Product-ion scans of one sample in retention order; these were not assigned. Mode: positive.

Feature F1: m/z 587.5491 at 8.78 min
mz = 587.547 585.540 585.481 585.442 585.284 579.923 565.916 529.417 520.253 519.259 376.243 343.170 329.146 328.893 318.908 276.890 265.088 253.091 209.054 193.100 181.054 175.004 137.023 123.003 104.950
Abund = 100 13 6 3 4 3 2 2 2 8 2 2 3 2 4 3 3 3 2 2 5 3 3 4 3

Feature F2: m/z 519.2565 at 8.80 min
mz = 519.256 517.380 517.293 517.244 462.329 437.231 437.187 435.172 391.211 373.220 355.161 333.156 307.211 289.122 287.144 251.112 239.062 237.122 237.092 209.059 197.053 176.034 123.002 104.948
Abund = 100 5 2 2 2 2 3 2 2 2 2 3 2 2 1 3 2 2 2 2 2 3 2 3

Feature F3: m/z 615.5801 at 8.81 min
mz = 615.579 613.559 613.510 613.364 565.902 560.517 559.510 357.117 335.172 335.132 329.147 313.148 311.171 263.107 255.094 251.105 237.086 197.052 195.074 193.057 139.038 132.946 123.002 104.948
Abund = 100 6 4 2 2 2 3 2 2 2 2 2 2 2 3 3 4 2 2 6 2 2 3 3

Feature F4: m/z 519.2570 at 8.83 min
mz = 519.258 517.374 517.306 516.431 461.379 378.320 375.244 335.127 307.125 251.063 237.119 237.082 235.111 233.091 209.053 169.051 123.075 104.946
Abund = 100 4 2 2 2 2 2 2 2 2 2 2 2 2 3 2 2 2

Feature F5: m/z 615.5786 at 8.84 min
mz = 615.579 613.562 613.444 613.334 559.523 559.463 555.324 441.248 417.252 401.184 371.179 337.100 333.150 309.108 293.119 271.175 251.102 197.051 181.054 177.060 143.009 132.947 123.002
Abund = 100 4 3 2 5 2 2 2 2 2 2 2 2 2 2 2 2 3 3 2 2 2 2

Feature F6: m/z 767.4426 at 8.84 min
mz = 765.416 687.444 686.440 685.435 102.084
Abund = 4 12 56 100 15

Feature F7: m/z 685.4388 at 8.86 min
mz = 685.439
Abund = 100

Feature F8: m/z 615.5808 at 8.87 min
mz = 615.581 613.562 613.406 560.523 559.519 450.999 415.147 333.257 329.139 318.906 295.131 255.095 251.114 235.109 209.051 205.021 186.967 181.015 179.035 175.004 137.019 122.999
Abund = 100 3 2 2 5 1 1 1 1 1 1 3 1 2 2 2 2 1 1 2 3 1

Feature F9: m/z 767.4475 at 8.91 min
mz = 687.445 686.444 685.439 102.084
Abund = 8 48 100 14

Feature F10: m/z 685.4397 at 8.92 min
mz = 685.439
Abund = 100

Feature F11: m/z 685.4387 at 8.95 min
mz = 685.438 519.255
Abund = 100 1

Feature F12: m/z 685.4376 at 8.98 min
mz = 685.438
Abund = 100

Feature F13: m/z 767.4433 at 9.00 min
mz = 765.439 688.447 687.445 686.440 685.438 102.085
Abund = 5 4 14 45 100 6

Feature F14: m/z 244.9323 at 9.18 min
mz = 185.860 184.861 162.966 148.053 124.047 107.018 104.948 82.896 80.898
Abund = 6 29 5 13 100 7 13 11 18

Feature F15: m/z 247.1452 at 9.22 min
mz = 185.860 184.857 165.081 149.055 148.055 125.050 124.048 107.926 82.897
Abund = 4 12 6 4 19 6 100 4 5

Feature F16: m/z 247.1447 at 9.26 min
mz = 165.079 149.056 148.050 125.050 124.047 107.016
Abund = 12 5 18 12 100 14

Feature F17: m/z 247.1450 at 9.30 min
mz = 165.081 148.053 125.053 124.047 107.017 80.898 65.981
Abund = 7 35 7 100 11 5 5

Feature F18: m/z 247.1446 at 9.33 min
mz = 165.081 148.051 125.051 124.048 107.018 104.949 80.898
Abund = 8 24 7 100 10 5 5

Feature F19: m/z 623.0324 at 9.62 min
mz = 623.033 558.014 541.004 540.002 477.985 475.987 457.979 455.982 415.965 413.967 393.961 353.941 351.949 331.938 289.925
Abund = 100 25 9 86 34 19 4 15 13 12 18 4 6 9 5

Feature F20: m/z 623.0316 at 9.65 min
mz = 623.033 558.013 541.008 540.003 477.983 475.988 457.980 455.981 415.961 413.968 393.960 353.944 351.946 331.938 289.923
Abund = 100 26 11 86 35 16 5 15 11 10 15 4 7 8 4

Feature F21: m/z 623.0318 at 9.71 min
mz = 623.032 558.015 541.009 540.003 477.983 475.988 457.975 455.981 415.963 413.967 393.960 353.944 351.947 331.938 289.926
Abund = 100 30 9 87 36 18 5 15 10 12 18 5 6 7 4

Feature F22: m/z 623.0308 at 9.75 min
mz = 623.032 558.016 541.007 540.003 477.983 475.987 457.978 455.980 415.964 413.966 393.959 353.943 351.947 331.940 289.926
Abund = 100 28 8 80 33 20 5 12 12 11 15 4 7 8 5

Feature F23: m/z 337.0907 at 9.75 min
mz = 337.091 294.934 293.971 292.968 278.952 274.956 257.960 256.943 252.949 250.954 234.938 232.938 218.950 216.926 215.959 214.927 212.984 200.934 198.959 197.947 196.969 194.976 194.919 182.922 179.933 176.959 172.911 155.947 152.973 137.935 134.960 119.920 116.944 110.028 101.906 98.930
Abund = 11 7 7 100 5 31 5 18 16 11 10 7 7 6 64 6 5 8 5 43 7 10 6 5 23 9 8 5 13 7 18 11 33 6 26 52

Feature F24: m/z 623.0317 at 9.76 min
mz = 623.031 558.013 541.005 540.003 477.983 475.988 457.976 455.982 415.964 413.967 393.960 353.941 351.945 331.939 291.924 289.926 287.930
Abund = 100 30 10 86 34 18 6 16 13 15 15 6 8 8 4 6 4

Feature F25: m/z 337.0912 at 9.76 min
mz = 337.090 293.970 292.968 274.957 257.955 256.942 252.948 250.952 236.963 234.938 218.948 216.962 216.925 215.960 212.983 212.930 200.935 198.964 197.947 196.964 194.972 194.916 190.926 182.925 179.936 176.959 176.903 172.912 155.947 152.974 137.935 134.958 119.920 116.945 101.906 98.930
Abund = 20 7 100 39 8 21 19 12 7 13 11 8 8 63 11 5 8 8 61 6 12 6 6 5 18 6 6 8 11 7 11 29 14 41 28 65

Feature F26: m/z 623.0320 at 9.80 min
mz = 623.032 558.014 541.004 540.003 477.984 475.986 457.976 455.979 415.964 413.967 395.956 393.960 351.945 331.940 289.927
Abund = 100 30 8 86 37 21 5 15 12 10 4 17 5 9 5

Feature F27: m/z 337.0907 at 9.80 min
mz = 337.090 292.969 278.960 274.955 257.954 256.943 252.949 250.953 236.964 234.935 218.947 216.926 215.959 214.984 212.928 208.937 200.990 200.932 199.943 197.947 196.970 194.970 194.920 182.919 179.934 178.953 176.959 155.948 152.973 137.934 134.960 119.920 116.945 110.028 101.906 98.932
Abund = 26 100 7 43 5 32 20 6 9 7 10 8 78 5 5 5 7 9 6 72 12 9 9 5 53 6 10 10 13 6 23 15 40 8 44 70

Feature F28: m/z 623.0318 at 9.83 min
mz = 623.031 558.015 541.006 540.003 477.984 475.989 457.976 455.981 415.963 413.968 393.959 351.948 331.938 289.925
Abund = 100 28 9 81 36 16 5 13 10 10 14 6 6 4

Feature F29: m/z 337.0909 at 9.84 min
mz = 337.091 294.972 294.936 292.969 278.966 275.969 274.957 257.954 256.945 252.948 250.951 236.963 234.939 218.953 215.960 212.982 200.935 199.943 198.946 197.948 196.968 194.973 194.916 179.933 176.960 155.949 152.971 137.933 134.959 129.065 119.920 116.945 110.027 101.906 98.931 92.999
Abund = 22 6 6 58 6 7 34 8 13 15 5 7 9 12 100 13 12 8 8 94 12 11 6 43 10 7 11 16 38 8 26 46 15 54 47 5

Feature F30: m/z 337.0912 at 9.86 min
mz = 337.094 294.938 292.968 276.937 275.965 274.955 257.957 256.944 252.949 250.953 236.960 234.941 219.954 216.964 216.926 215.960 212.986 200.934 199.952 198.960 197.946 196.967 194.970 183.007 179.933 176.959 155.948 152.971 137.935 134.958 129.919 119.919 116.945 110.029 101.906 98.930
Abund = 26 5 72 6 11 32 6 18 5 13 10 9 5 9 5 100 5 12 6 8 100 6 9 5 43 10 13 7 18 19 5 10 25 11 45 65

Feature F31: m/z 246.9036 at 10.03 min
mz = 204.909 202.986 188.892 187.957 186.895 173.868 171.869 170.878 168.881 158.984 153.856 142.971 126.881 124.046 120.938 108.870 102.922
Abund = 10 8 23 5 100 8 17 19 63 8 6 10 8 11 5 9 12

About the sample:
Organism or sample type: Xenorhabdus hominickii
Acquired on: impact HD
Study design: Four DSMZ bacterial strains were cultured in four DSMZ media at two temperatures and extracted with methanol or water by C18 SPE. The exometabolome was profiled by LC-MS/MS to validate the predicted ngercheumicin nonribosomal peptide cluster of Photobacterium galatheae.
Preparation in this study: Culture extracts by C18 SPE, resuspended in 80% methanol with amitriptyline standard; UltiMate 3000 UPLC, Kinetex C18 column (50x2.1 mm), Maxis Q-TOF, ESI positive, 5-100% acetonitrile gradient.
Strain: DSM 17903
Extract: methanol
Setting: growth temperature 30 C
Medium: DSMZ medium 830
Study: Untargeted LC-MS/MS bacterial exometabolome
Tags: Natural products
Accession: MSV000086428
